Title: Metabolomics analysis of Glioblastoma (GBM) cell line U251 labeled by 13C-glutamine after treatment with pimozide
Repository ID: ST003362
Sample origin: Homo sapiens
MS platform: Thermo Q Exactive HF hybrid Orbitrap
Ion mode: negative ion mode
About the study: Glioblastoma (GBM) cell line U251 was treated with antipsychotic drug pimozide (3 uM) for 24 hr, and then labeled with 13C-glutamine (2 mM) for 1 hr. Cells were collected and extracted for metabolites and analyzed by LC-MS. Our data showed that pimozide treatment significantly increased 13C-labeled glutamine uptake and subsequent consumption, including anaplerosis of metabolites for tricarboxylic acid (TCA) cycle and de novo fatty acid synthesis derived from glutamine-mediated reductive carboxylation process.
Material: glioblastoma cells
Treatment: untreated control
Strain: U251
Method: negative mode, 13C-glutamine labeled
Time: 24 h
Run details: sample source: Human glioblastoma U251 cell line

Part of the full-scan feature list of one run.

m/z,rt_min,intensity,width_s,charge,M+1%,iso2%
450.611,6.60,1.6e5,1,-,-,-
205.924,6.60,7.6e5,1,-,-,-
203.927,6.60,7.3e5,1,-,-,-
298.751,6.60,4.4e5,1,-,-,-
376.678,6.60,3.1e5,1,-,-,-
207.921,6.60,2.8e5,1,-,-,-
337.815,6.60,2.8e5,1,-,-,-
374.681,6.60,2.6e5,1,-,-,-
304.743,6.60,2.2e5,1,-,-,-
246.784,6.60,2.0e5,1,-,-,-
335.818,6.60,2.0e5,1,-,-,-
311.957,6.60,1.7e5,1,-,-,-
146.876,6.60,1.6e5,1,-,-,-
144.879,6.60,1.6e5,1,-,-,-
229.013,6.60,1.3e6,1,-,-,-
94.018,6.60,1.1e6,1,-,-,-
300.749,6.60,8.0e5,1,-,-,-
170.855,6.60,7.6e5,1,-,-,-
302.746,6.60,5.9e5,1,-,-,-
133.988,6.60,5.1e5,1,-,-,-
96.015,6.60,4.0e5,1,-,-,-
263.882,6.60,3.5e5,1,-,-,-
261.885,6.60,2.1e5,1,-,-,-
339.812,6.60,1.9e5,1,-,-,-
265.879,6.60,1.7e5,1,-,-,-
72.943,6.61,1.5e6,1,-,-,-
226.816,6.61,5.9e5,2,-,-,-
74.940,6.61,2.5e5,1,-,-,-
224.819,6.61,3.9e5,2,-,-,-
228.813,6.61,3.2e5,2,-,-,-
321.841,6.61,1.7e5,1,-,-,-
82.972,6.61,1.3e6,6,-,-,-
284.774,6.61,6.3e5,2,-,-,-
286.772,6.61,4.6e5,2,-,-,-
282.777,6.61,3.7e5,2,-,-,-
247.908,6.61,1.8e5,1,-,-,-
288.769,6.62,1.6e5,2,-,-,-
326.759,6.63,4.7e5,3,-,-,-
330.753,6.63,1.9e5,2,-,-,-
384.718,6.63,1.6e5,2,-,-,-
